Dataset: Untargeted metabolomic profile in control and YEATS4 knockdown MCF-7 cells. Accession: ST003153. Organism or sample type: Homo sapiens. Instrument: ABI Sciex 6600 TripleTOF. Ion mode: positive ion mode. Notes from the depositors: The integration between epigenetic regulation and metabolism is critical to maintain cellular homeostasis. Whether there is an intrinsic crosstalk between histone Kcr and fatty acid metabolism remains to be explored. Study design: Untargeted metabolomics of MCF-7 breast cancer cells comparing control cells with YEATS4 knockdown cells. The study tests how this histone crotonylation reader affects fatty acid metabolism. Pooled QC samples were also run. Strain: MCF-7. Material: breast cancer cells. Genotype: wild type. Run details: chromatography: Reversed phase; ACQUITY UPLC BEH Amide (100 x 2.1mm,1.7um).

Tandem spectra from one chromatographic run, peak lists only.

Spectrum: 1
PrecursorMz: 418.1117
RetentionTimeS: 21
mass: [59.044,105.064,111.975,154.026,168.027,181.848,184.024,185.032,214.080,240.883,241.097,242.018,242.147,242.953,243.266,243.827,244.027,244.236,245.155,246.219,252.133,253.138,258.844,260.883,261.319,315.344,325.020,353.386]
h: [39.6,39.6,39.6,39.6,39.6,39.6,39.6,39.6,39.6,60.4,39.6,39.6,20.8,20.8,20.8,20.8,20.8,39.6,39.6,20.8,20.8,20.8,20.8,20.8,20.8,39.6,100.0,39.6]

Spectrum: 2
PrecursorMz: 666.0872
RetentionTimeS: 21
mass: [54.061,186.137,187.164,362.117,363.115,364.034,366.669,366.957,368.132,368.350,370.249,370.858,375.013,375.182,375.413,376.214,377.857,379.928,380.739,389.016,426.787,462.414,470.500,473.972,526.793,609.430,610.419,648.437]
h: [65.6,65.6,65.6,34.4,34.4,34.4,34.4,34.4,34.4,34.4,34.4,34.4,65.6,34.4,34.4,34.4,34.4,34.4,34.4,65.6,65.6,65.6,65.6,65.6,65.6,65.6,100.0,65.6]

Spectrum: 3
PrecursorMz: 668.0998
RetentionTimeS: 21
mass: [100.894,128.996,156.051,157.050,158.992,173.795,266.269,293.086,322.020,350.811,353.879,375.013,382.386,391.011,409.275,449.403,465.759,479.658,496.029,502.060,503.093,503.815,511.043,512.047,516.065,528.023,651.085,668.102]
h: [11.2,11.2,11.2,11.2,11.2,11.2,11.2,11.2,11.2,11.2,11.2,22.5,11.2,22.5,11.2,11.2,11.2,11.2,22.5,17.1,11.2,11.2,33.2,11.2,82.4,17.1,17.1,100.0]

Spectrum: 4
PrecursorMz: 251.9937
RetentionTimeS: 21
mass: [43.015,46.015,57.065,59.046,73.060,87.039,98.052,98.978,101.051,111.037,136.059,146.904,178.040,190.782,196.053,196.955,207.178,218.241,223.960,224.082,224.965]
h: [29.1,7.1,7.1,14.3,7.1,7.1,7.1,7.1,54.3,7.1,10.7,7.1,7.1,7.1,71.7,91.3,7.1,7.1,100.0,24.7,57.9]

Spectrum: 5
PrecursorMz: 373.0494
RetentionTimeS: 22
mass: [123.058]
h: [100.0]

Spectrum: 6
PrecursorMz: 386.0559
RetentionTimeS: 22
mass: [136.066]
h: [100.0]

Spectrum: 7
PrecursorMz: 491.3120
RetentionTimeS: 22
mass: [57.071,136.066,149.101,205.172,267.047,271.126,323.123,379.180,435.242,446.966,473.993,474.970,491.307]
h: [21.7,9.1,24.2,9.1,7.3,5.5,26.1,100.0,73.3,13.2,5.5,7.3,18.4]

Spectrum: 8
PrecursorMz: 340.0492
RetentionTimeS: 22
mass: [43.923,44.046,90.049,94.965,126.152,127.065,128.054,132.052,133.018,136.981,139.067,142.880,146.059,146.812,147.901,150.131,211.089,212.834,213.049,213.823,223.960,250.971,251.963,268.096,272.110,316.961,324.379,328.660]
h: [4.7,42.5,100.0,9.3,4.7,4.7,4.7,4.7,4.7,4.7,4.7,4.7,4.7,4.7,4.7,4.7,4.7,4.7,4.7,4.7,34.5,40.2,9.3,9.3,9.3,9.3,9.3,9.3]

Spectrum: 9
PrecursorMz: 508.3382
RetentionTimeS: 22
mass: [57.069,90.058,136.066,202.060,205.178,211.053,223.042,238.796,295.799,298.187,299.284,301.016,301.164,302.730,304.927,305.868,306.239,323.118,326.199,340.104,372.836,379.197,418.170,435.248,447.222,481.967,491.311,505.754]
h: [16.5,24.7,16.5,8.2,8.2,16.5,16.5,16.5,16.5,8.2,8.2,8.2,8.2,8.2,8.2,8.2,8.2,16.5,16.5,16.5,16.5,47.1,16.5,100.0,16.5,16.5,56.5,16.5]

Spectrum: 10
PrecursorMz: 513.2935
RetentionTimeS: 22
mass: [128.110,216.275,241.215,287.261,289.029,297.726,303.302,304.113,308.116,309.175,310.246,311.019,311.254,314.102,316.250,319.018,322.792,323.029,323.861,325.104,325.271,325.388,327.208,328.233,328.768,329.360,331.795,513.288]
h: [40.0,40.0,40.0,40.0,60.0,20.0,20.0,20.0,20.0,20.0,20.0,20.0,20.0,20.0,20.0,20.0,20.0,20.0,20.0,20.0,20.0,20.0,20.0,20.0,20.0,20.0,20.0,100.0]

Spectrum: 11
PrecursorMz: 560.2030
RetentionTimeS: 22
mass: [67.964,136.066,220.116,289.019,294.034,294.960,295.257,296.878,298.196,301.108,301.691,303.775,303.949,304.969,306.047,308.360,309.907,310.214,311.311,315.177,344.274,391.690,396.469,397.311,424.896,450.774,513.294,525.330]
h: [15.3,15.3,15.3,15.3,7.6,15.3,7.6,7.6,7.6,7.6,7.6,7.6,7.6,7.6,7.6,7.6,7.6,100.0,7.6,15.3,15.3,15.3,15.3,15.3,15.3,15.3,15.3,15.3]

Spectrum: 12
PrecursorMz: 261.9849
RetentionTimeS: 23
mass: [49.967,50.896,52.062,53.942,88.020,137.050,162.096,163.100,172.847,173.070,173.892,174.987,177.076,178.047,178.212,181.032,181.918,182.888,191.206,192.056,195.053,202.792,206.076,220.055,224.870,234.063,238.761,244.012]
h: [42.8,42.8,42.8,42.8,50.0,50.0,50.0,50.0,50.0,50.0,42.8,42.8,42.8,42.8,42.8,50.0,42.8,42.8,42.8,42.8,42.8,50.0,50.0,50.0,50.0,50.0,50.0,100.0]

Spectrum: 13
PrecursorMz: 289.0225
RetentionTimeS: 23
mass: [64.896,82.047,91.044,95.088,121.964,125.052,141.040,168.003,173.090,182.024,189.076,189.819,191.072,193.844,194.097,195.930,196.245,198.064,199.936,201.150,201.770,202.034,205.802,207.244,210.085,251.931,255.039,257.762]
h: [50.0,50.0,50.0,100.0,50.0,100.0,50.0,50.0,50.0,50.0,50.0,42.8,42.8,42.8,42.8,42.8,42.8,42.8,42.8,50.0,42.8,42.8,42.8,42.8,100.0,50.0,50.0,50.0]

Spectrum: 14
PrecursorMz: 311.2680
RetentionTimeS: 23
mass: [57.073,58.070,79.084,95.089,97.110,101.059,109.117,111.044,114.065,115.053,120.080,121.108,136.070,137.076,148.065,149.108,160.856,163.106,181.073,185.038,188.096,191.115,196.970,209.120,223.983,227.107,251.002,294.078]
h: [17.8,8.9,8.9,8.9,8.9,8.9,8.9,17.8,8.9,8.9,8.9,8.9,8.9,8.9,8.9,8.9,8.9,8.9,17.8,8.9,8.9,8.9,17.8,8.9,100.0,8.9,35.7,17.8]

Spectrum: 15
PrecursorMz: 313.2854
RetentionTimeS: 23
mass: [60.998,91.057,92.973,103.030,107.095,122.056,136.069,137.110,149.034,165.043,170.190,210.751,210.959,211.987,215.074,221.745,223.990,233.025,236.143,237.099,247.264,267.194,278.070,294.037,296.144,302.943,305.204,311.202]
h: [50.0,100.0,50.0,50.0,50.0,50.0,100.0,50.0,50.0,50.0,50.0,42.8,42.8,42.8,50.0,50.0,50.0,50.0,50.0,50.0,50.0,50.0,50.0,50.0,50.0,50.0,50.0,50.0]

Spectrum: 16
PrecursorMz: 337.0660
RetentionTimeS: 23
mass: [154.091,182.092,255.090,256.095,257.099,271.089,273.105,337.063]
h: [1.3,0.9,15.7,2.1,2.1,0.9,0.9,100.0]

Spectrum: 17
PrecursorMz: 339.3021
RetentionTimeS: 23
mass: [57.069,59.049,66.067,69.073,85.064,86.917,89.029,91.056,95.089,97.048,114.096,121.066,124.854,137.067,137.934,143.093,147.957,154.084,176.224,182.855,192.844,203.855,207.105,213.100,255.086,256.086,257.101,337.066]
h: [18.5,9.3,9.3,18.5,9.3,9.3,9.3,9.3,9.3,9.3,9.3,27.8,9.3,9.3,9.3,9.3,9.3,9.3,9.3,9.3,9.3,9.3,9.3,9.3,37.1,18.5,18.5,100.0]

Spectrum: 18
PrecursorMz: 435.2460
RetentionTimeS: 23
mass: [78.006,81.073,86.109,93.875,98.989,101.027,109.902,111.118,116.018,136.064,161.011,166.835,172.963,194.071,214.254,228.962,256.097,261.916,267.054,278.870,280.115,287.962,318.812,320.878,337.068,339.055,339.198,361.291]
h: [50.0,50.0,50.0,50.0,100.0,50.0,50.0,50.0,50.0,50.0,50.0,50.0,50.0,50.0,50.0,50.0,50.0,50.0,50.0,50.0,50.0,50.0,50.0,50.0,100.0,50.0,50.0,50.0]

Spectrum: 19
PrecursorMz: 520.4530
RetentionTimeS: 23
mass: [52.014,74.011,99.119,105.035,106.946,107.115,136.069,147.064,170.135,170.853,183.072,185.135,230.850,240.997,260.860,266.237,268.149,290.306,305.244,320.871,321.289,342.277,351.340,356.265,417.398,464.383,473.452,520.451]
h: [4.8,4.8,4.8,4.8,4.8,4.8,14.5,4.8,4.8,4.8,4.8,4.8,4.8,4.8,4.8,14.5,4.8,4.8,4.8,4.8,4.8,4.8,19.4,4.8,14.5,9.7,92.5,100.0]

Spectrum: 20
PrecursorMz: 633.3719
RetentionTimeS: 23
mass: [95.088,97.875,123.117,147.122,149.136,165.170,215.185,223.979,250.995,265.010,365.328,367.345,369.365,383.351,390.206,417.383,473.449,478.194,520.448,588.324,592.336,606.308,633.366]
h: [4.8,4.8,7.2,7.2,4.8,4.8,4.8,4.8,12.0,100.0,4.8,7.2,13.6,7.2,4.8,4.8,9.6,4.8,12.0,4.8,16.3,12.0,12.0]

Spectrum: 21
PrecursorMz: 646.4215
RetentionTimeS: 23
mass: [265.003,369.371,379.331,546.742,548.452,566.472,588.324,592.353]
h: [4.3,4.3,18.5,4.3,100.0,6.4,4.3,4.3]

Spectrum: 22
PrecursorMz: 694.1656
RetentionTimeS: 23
mass: [43.979,134.138,223.214,244.729,277.890,299.146,350.306,356.135,357.213,361.032,379.339,405.049,421.672,425.954,466.918,489.764,503.591,533.069,548.455,575.415,582.282,582.638,595.494,606.131,617.865,624.826,626.203,694.161]
h: [5.6,5.6,5.6,5.6,5.6,5.6,5.6,5.6,5.6,5.6,5.6,5.6,5.6,5.6,5.6,5.6,5.6,5.6,27.8,5.6,5.6,5.6,5.6,5.6,5.6,5.6,5.6,100.0]

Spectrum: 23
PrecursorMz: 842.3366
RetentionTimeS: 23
mass: [64.088,79.079,81.049,82.918,143.068,143.906,192.161,200.829,217.807,227.862,274.995,297.878,308.276,309.937,345.180,355.435,363.268,369.671,381.795,385.890,473.975,476.994,501.373,506.257,528.388,694.157,773.287,842.325]
h: [4.7,4.7,4.7,4.7,4.7,4.7,4.7,4.7,9.3,4.7,4.7,4.7,4.7,4.7,4.7,4.7,4.7,4.7,4.7,4.7,100.0,9.3,4.7,4.7,9.3,18.7,9.3,54.1]

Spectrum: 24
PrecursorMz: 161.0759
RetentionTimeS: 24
mass: [40.921,42.950,44.977,47.056,50.067,51.004,56.955,61.024,62.057,63.995,64.987,65.967,67.019,68.046,70.945,71.978,77.034,82.063,91.043,93.035,112.869,115.012,117.048,118.022,120.087,121.140,121.886,138.928]
h: [42.8,42.8,42.8,42.8,42.8,42.8,42.8,42.8,42.8,42.8,42.8,42.8,50.0,42.8,42.8,42.8,42.8,42.8,50.0,100.0,42.8,42.8,42.8,42.8,42.8,42.8,42.8,50.0]

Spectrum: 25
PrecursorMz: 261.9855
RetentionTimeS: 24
mass: [45.002,52.046,71.879,87.114,94.003,96.073,143.038,156.064,158.164,168.959,171.193,171.787,173.000,173.977,175.076,176.961,178.105,182.024,183.038,185.120,185.870,186.215,201.944,234.090,238.178,244.169,249.763,254.068]
h: [50.0,50.0,50.0,50.0,50.0,50.0,50.0,50.0,50.0,100.0,42.8,42.8,42.8,42.8,42.8,42.8,42.8,42.8,42.8,42.8,42.8,42.8,50.0,100.0,50.0,50.0,50.0,50.0]

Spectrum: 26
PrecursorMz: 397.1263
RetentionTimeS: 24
mass: [81.072,107.026,123.042,127.115,147.075,149.149,173.098,182.816,211.088,244.980,245.096,252.246,253.200,261.035,267.293,275.057,277.229,278.290,279.041,279.772,280.059,289.057,300.100,317.081,329.255,363.120,369.079,397.121]
h: [50.0,25.0,25.0,25.0,25.0,25.0,25.0,25.0,25.0,21.4,21.4,25.0,25.0,50.0,25.0,75.0,25.0,21.4,21.4,21.4,21.4,75.0,25.0,25.0,25.0,25.0,25.0,100.0]

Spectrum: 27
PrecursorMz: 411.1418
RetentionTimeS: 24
mass: [99.964,183.169,191.085,246.162,257.101,261.042,261.775,262.073,265.122,269.206,270.725,271.871,273.101,273.314,274.063,275.018,276.958,277.737,283.787,289.065,292.143,299.863,301.220,309.227,322.779,347.130,394.163,397.112]
h: [20.0,20.0,20.0,20.0,17.1,20.0,17.1,17.1,17.1,17.1,17.1,17.1,17.1,20.0,17.1,20.0,17.1,17.1,17.1,100.0,17.1,17.1,17.1,20.0,20.0,20.0,40.0,20.0]

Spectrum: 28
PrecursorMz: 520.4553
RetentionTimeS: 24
mass: [46.065,59.050,89.061,115.932,132.925,133.085,135.180,206.256,235.759,309.294,317.694,319.081,322.189,323.259,324.043,326.017,351.332,355.700,363.195,384.836,386.859,417.389,419.257,438.765,439.979,473.446,510.820,520.451]
h: [15.3,5.1,5.1,5.1,5.1,5.1,10.2,10.2,5.1,5.1,4.4,4.4,4.4,4.4,4.4,5.1,10.2,5.1,10.2,5.1,5.1,15.3,5.1,5.1,5.1,66.8,5.1,100.0]

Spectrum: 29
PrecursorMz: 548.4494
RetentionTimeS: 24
mass: [56.031,74.098,103.869,104.856,133.090,134.842,160.810,182.850,185.800,203.138,228.203,242.043,262.930,305.020,307.256,316.250,326.834,346.874,351.338,363.185,379.333,383.307,417.403,418.397,419.257,426.723,473.473,520.464]
h: [25.0,75.0,25.0,25.0,50.0,25.0,25.0,25.0,25.0,25.0,25.0,25.0,25.0,25.0,25.0,25.0,25.0,25.0,25.0,50.0,75.0,25.0,50.0,25.0,50.0,25.0,50.0,100.0]

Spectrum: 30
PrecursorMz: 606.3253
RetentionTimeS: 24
mass: [132.105,159.118,326.189,363.316,365.336,381.340,478.198,559.280,561.300,577.301,579.312,586.297,588.317,606.325]
h: [10.1,6.7,6.7,23.9,10.1,16.8,6.7,6.7,100.0,6.7,84.6,6.7,63.9,66.0]
